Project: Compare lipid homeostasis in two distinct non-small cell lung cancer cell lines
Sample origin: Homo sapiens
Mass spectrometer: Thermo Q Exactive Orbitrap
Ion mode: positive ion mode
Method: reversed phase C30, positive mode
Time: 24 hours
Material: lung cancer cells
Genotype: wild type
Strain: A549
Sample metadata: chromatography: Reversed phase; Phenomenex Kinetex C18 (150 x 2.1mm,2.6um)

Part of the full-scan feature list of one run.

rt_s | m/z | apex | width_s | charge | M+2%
1241 | 846.722 | 3.2e5 | 6 | - | -
1241 | 265.252 | 2.7e5 | 29 | - | -
1241 | 732.549 | 2.5e5 | 12 | - | -
1241 | 846.650 | 2.4e5 | 39 | - | -
1241 | 565.083 | 2.2e5 | 21 | - | -
1241 | 679.576 | 2.2e5 | 50 | 1 | -
1241 | 991.945 | 2.0e5 | 8 | - | -
1242 | 802.633 | 4.7e5 | 8 | 1 | -
1242 | 847.735 | 3.3e5 | 8 | - | -
1242 | 636.661 | 2.1e5 | 5 | - | -
1243 | 725.608 | 6.5e5 | 27 | - | -
1243 | 853.752 | 2.3e5 | 9 | - | -
1243 | 498.400 | 2.1e5 | 11 | - | -
1244 | 975.943 | 7.1e5 | 7 | 1 | 30
1244 | 1888.511 | 2.4e5 | 4 | 1 | -
1245 | 774.358 | 3.0e5 | 3 | - | -
1245 | 1021.832 | 2.0e5 | 62 | - | -
1246 | 852.647 | 3.2e5 | 7 | - | -
1246 | 848.733 | 2.3e5 | 11 | - | -
1246 | 845.728 | 3.7e5 | 10 | - | -
1246 | 863.697 | 3.1e5 | 15 | 1 | 41
1246 | 849.740 | 2.6e5 | 9 | - | -
1247 | 624.629 | 8.4e5 | 10 | 1 | 12
1247 | 652.643 | 4.9e5 | 6 | 1 | -
1247 | 877.719 | 4.5e5 | 15 | - | -
1247 | 876.718 | 3.8e5 | 11 | - | -
1247 | 651.640 | 3.8e5 | 4 | - | -
1247 | 636.638 | 2.9e5 | 5 | - | -
1247 | 855.660 | 2.9e5 | 14 | 1 | 83
1247 | 804.702 | 2.9e5 | 10 | - | -
1247 | 856.719 | 2.3e5 | 7 | - | -
1247 | 861.735 | 2.3e5 | 9 | - | -
1247 | 925.727 | 2.2e5 | 14 | - | -
1247 | 880.728 | 2.1e5 | 14 | - | -
1247 | 664.685 | 1.9e5 | 5 | - | -
1247 | 526.316 | 1.9e5 | 13 | - | -
1248 | 648.628 | 6.2e5 | 6 | 1 | -
1248 | 650.637 | 5.2e5 | 5 | - | -
1248 | 632.626 | 3.7e5 | 4 | 1 | -
1248 | 654.650 | 3.6e5 | 5 | - | -
1248 | 896.709 | 2.7e5 | 20 | 1 | 72
1248 | 660.671 | 2.5e5 | 6 | - | -
1248 | 662.677 | 2.4e5 | 6 | 1 | -
1248 | 857.721 | 2.2e5 | 9 | 1 | -
1249 | 630.618 | 4.6e5 | 6 | - | -
1249 | 634.632 | 4.2e5 | 5 | - | -
1249 | 923.719 | 2.2e5 | 9 | - | -
1249 | 519.405 | 1.9e5 | 10 | - | -
1250 | 896.651 | 9.8e5 | 145 | - | -
1250 | 870.694 | 8.2e5 | 15 | 1 | 66
1250 | 873.705 | 7.1e5 | 13 | 1 | -
1250 | 875.715 | 6.2e5 | 10 | - | -
1250 | 1068.349 | 4.9e5 | 4 | 1 | 103
1250 | 841.784 | 4.8e5 | 11 | 1 | -
1250 | 852.683 | 4.8e5 | 11 | - | -
1250 | 844.677 | 4.7e5 | 10 | 1 | 47
1250 | 854.657 | 4.3e5 | 13 | - | -
1250 | 879.725 | 3.9e5 | 11 | - | -
1250 | 878.722 | 3.2e5 | 8 | - | -
1250 | 855.713 | 2.8e5 | 4 | - | -
1250 | 851.701 | 2.5e5 | 22 | - | -
1250 | 850.697 | 2.5e5 | 10 | - | -
1250 | 927.733 | 2.4e5 | 8 | - | -
1250 | 656.582 | 2.1e5 | 6 | - | -
1251 | 726.711 | 1.2e6 | 193 | - | -
1251 | 837.773 | 8.1e5 | 12 | 1 | 87
1251 | 802.668 | 5.7e5 | 9 | - | -
1251 | 847.686 | 3.3e5 | 14 | - | -
1251 | 859.728 | 2.7e5 | 15 | - | -
1251 | 648.650 | 2.7e5 | 24 | - | -
1251 | 845.713 | 2.7e5 | 6 | - | -
1251 | 773.729 | 2.3e5 | 109 | - | -
1251 | 843.794 | 3.3e5 | 8 | - | -
1251 | 845.801 | 2.0e5 | 9 | - | -
1252 | 1202.335 | 8.8e5 | 5 | - | -
1252 | 1294.162 | 5.0e5 | 8 | 1 | 41
1252 | 849.693 | 3.0e5 | 9 | - | -
1252 | 548.426 | 2.1e5 | 16 | - | -
1252 | 849.727 | 2.0e5 | 8 | - | -
1252 | 696.648 | 1.9e5 | 11 | - | -
1253 | 1203.336 | 1.1e6 | 5 | 1 | 72
1253 | 853.654 | 6.1e5 | 12 | - | -
1253 | 848.691 | 2.8e5 | 22 | - | -
1253 | 901.725 | 2.4e5 | 29 | 1 | -
1253 | 1009.968 | 2.3e5 | 51 | - | -
1253 | 1231.362 | 1.9e5 | 4 | - | -
1254 | 843.699 | 2.9e5 | 6 | - | -
1254 | 1339.219 | 2.3e5 | 10 | 1 | -
1254 | 722.527 | 2.2e5 | 130 | - | -
1254 | 847.719 | 1.8e5 | 9 | - | -
1255 | 803.669 | 2.9e5 | 11 | - | -
1256 | 981.900 | 6.9e5 | 6 | 1 | -
1256 | 822.674 | 3.3e5 | 15 | - | -
1256 | 899.717 | 2.1e5 | 23 | - | -
1256 | 797.688 | 1.9e5 | 10 | - | -
1257 | 1042.944 | 6.5e5 | 24 | - | -
1257 | 399.347 | 1.8e5 | 10 | - | -
1258 | 654.649 | 3.7e5 | 6 | 1 | -
1259 | 662.676 | 4.4e5 | 4 | 1 | 75
1259 | 636.629 | 4.3e5 | 6 | - | -
1259 | 660.669 | 3.8e5 | 5 | - | -
1259 | 656.656 | 2.4e5 | 5 | - | -
1259 | 658.662 | 2.3e5 | 8 | - | -
1259 | 653.646 | 2.1e5 | 5 | - | -
1259 | 823.678 | 2.0e5 | 21 | - | -
1259 | 256.246 | 1.8e5 | 58 | - | -
1260 | 650.636 | 3.8e5 | 5 | - | -
1260 | 618.618 | 3.7e5 | 7 | 1 | -
1260 | 622.632 | 3.3e5 | 14 | - | -
1261 | 649.632 | 3.0e5 | 5 | - | -
1261 | 646.633 | 2.8e5 | 39 | - | -
1261 | 795.708 | 2.4e5 | 72 | - | -
1262 | 786.637 | 2.7e5 | 9 | - | -
1262 | 327.078 | 1.8e5 | 25 | - | -
1263 | 800.724 | 2.4e5 | 122 | - | -
1263 | 1143.369 | 4.3e5 | 4 | 1 | 68
1263 | 1142.367 | 3.6e5 | 5 | - | -
1263 | 1007.863 | 1.9e5 | 25 | - | -
1264 | 712.643 | 3.1e5 | 9 | - | -
1265 | 982.862 | 2.5e5 | 63 | - | -
1265 | 697.588 | 2.3e5 | 6 | - | -
1265 | 857.724 | 2.2e5 | 9 | - | -
1266 | 1277.354 | 9.1e5 | 5 | 1 | 78
1266 | 1276.354 | 7.1e5 | 6 | - | -
1266 | 862.743 | 1.9e5 | 4 | - | -
1266 | 656.618 | 1.9e5 | 7 | - | -
1267 | 663.532 | 4.8e5 | 6 | 1 | -
1268 | 341.305 | 5.4e5 | 8 | - | -
1268 | 897.654 | 3.4e5 | 32 | - | -
1268 | 881.659 | 2.4e5 | 37 | - | -
1268 | 695.722 | 2.2e5 | 20 | - | -
1269 | 372.319 | 2.0e5 | 13 | - | -
1269 | 561.572 | 1.9e5 | 26 | - | -
1269 | 712.720 | 1.8e5 | 55 | - | -
1270 | 676.660 | 3.2e5 | 5 | 1 | -
1270 | 678.668 | 3.1e5 | 6 | - | -
1270 | 679.671 | 2.5e5 | 9 | - | -
1270 | 690.707 | 2.3e5 | 5 | - | -
1270 | 1369.229 | 1.9e5 | 9 | - | -
1271 | 975.943 | 9.8e5 | 7 | 1 | 27
1271 | 860.690 | 2.6e5 | 13 | - | -
1271 | 658.650 | 2.6e5 | 3 | - | -
1271 | 688.699 | 2.0e5 | 4 | - | -
1271 | 801.725 | 1.9e5 | 9 | - | -
1272 | 770.750 | 6.2e5 | 8 | 1 | -
1272 | 726.688 | 2.5e5 | 5 | - | -
1272 | 1054.985 | 2.3e5 | 7 | 1 | -
1272 | 709.612 | 2.2e5 | 4 | - | -
1274 | 859.684 | 2.6e5 | 52 | - | -
1275 | 1009.968 | 2.1e5 | 22 | - | -
1275 | 815.780 | 1.8e5 | 5 | - | -
1276 | 1217.388 | 4.1e5 | 4 | 1 | 97
1276 | 851.699 | 2.0e5 | 9 | - | -
1277 | 829.716 | 9.0e5 | 15 | 1 | 45
1277 | 760.720 | 2.5e5 | 9 | - | -
1277 | 577.448 | 2.4e5 | 21 | - | -
1277 | 854.704 | 2.3e5 | 13 | 1 | -
1278 | 704.657 | 9.3e5 | 209 | - | -
1278 | 830.663 | 8.3e5 | 6 | 1 | 56
1278 | 652.700 | 7.5e5 | 5 | 1 | 77
1278 | 952.891 | 4.4e5 | 6 | 1 | -
1278 | 658.720 | 4.0e5 | 5 | 1 | 96
1278 | 678.646 | 3.5e5 | 3 | - | -
1278 | 676.640 | 2.9e5 | 5 | 1 | -
1278 | 835.680 | 2.8e5 | 8 | 1 | -
1278 | 674.633 | 2.4e5 | 5 | - | -
1278 | 437.345 | 2.3e5 | 83 | - | -
1278 | 690.687 | 2.1e5 | 5 | - | -
1279 | 672.718 | 8.2e5 | 5 | 1 | 94
1279 | 676.733 | 6.7e5 | 5 | 1 | 81
1279 | 1350.372 | 6.7e5 | 5 | 1 | -
1279 | 656.712 | 5.2e5 | 5 | 1 | -
1279 | 834.677 | 3.2e5 | 9 | - | -
1279 | 264.268 | 2.9e5 | 4 | - | -
1279 | 680.745 | 2.9e5 | 4 | - | -
1279 | 924.859 | 2.7e5 | 9 | 1 | -
1279 | 724.729 | 2.4e5 | 45 | - | -
1281 | 799.739 | 1.9e5 | 9 | - | -
1283 | 781.459 | 7.3e5 | 5 | 1 | -
1283 | 492.405 | 2.7e5 | 23 | - | -
1284 | 721.579 | 2.4e5 | 6 | - | -
1285 | 466.380 | 1.9e5 | 89 | - | -
1286 | 895.818 | 2.3e5 | 8 | - | -
1286 | 715.599 | 1.8e5 | 32 | - | -
1287 | 909.786 | 2.7e5 | 4 | - | -
1287 | 760.720 | 2.6e5 | 3 | - | -
1287 | 297.082 | 1.9e5 | 9 | - | -
1288 | 883.769 | 3.3e5 | 5 | - | -
1288 | 881.755 | 2.2e5 | 4 | 1 | -
1288 | 891.796 | 2.2e5 | 3 | - | -
1289 | 1290.407 | 2.6e5 | 4 | 1 | -
1290 | 1424.391 | 4.1e5 | 5 | 1 | -
1290 | 855.739 | 2.1e5 | 5 | - | -
1291 | 652.661 | 3.0e5 | 6 | 1 | -
1292 | 899.729 | 2.6e5 | 18 | - | -
1292 | 668.714 | 2.2e5 | 5 | - | -
1293 | 903.743 | 3.3e5 | 23 | - | -
1293 | 664.700 | 2.5e5 | 5 | - | -
1293 | 905.749 | 3.3e5 | 15 | - | -
1293 | 283.282 | 1.9e5 | 36 | - | -
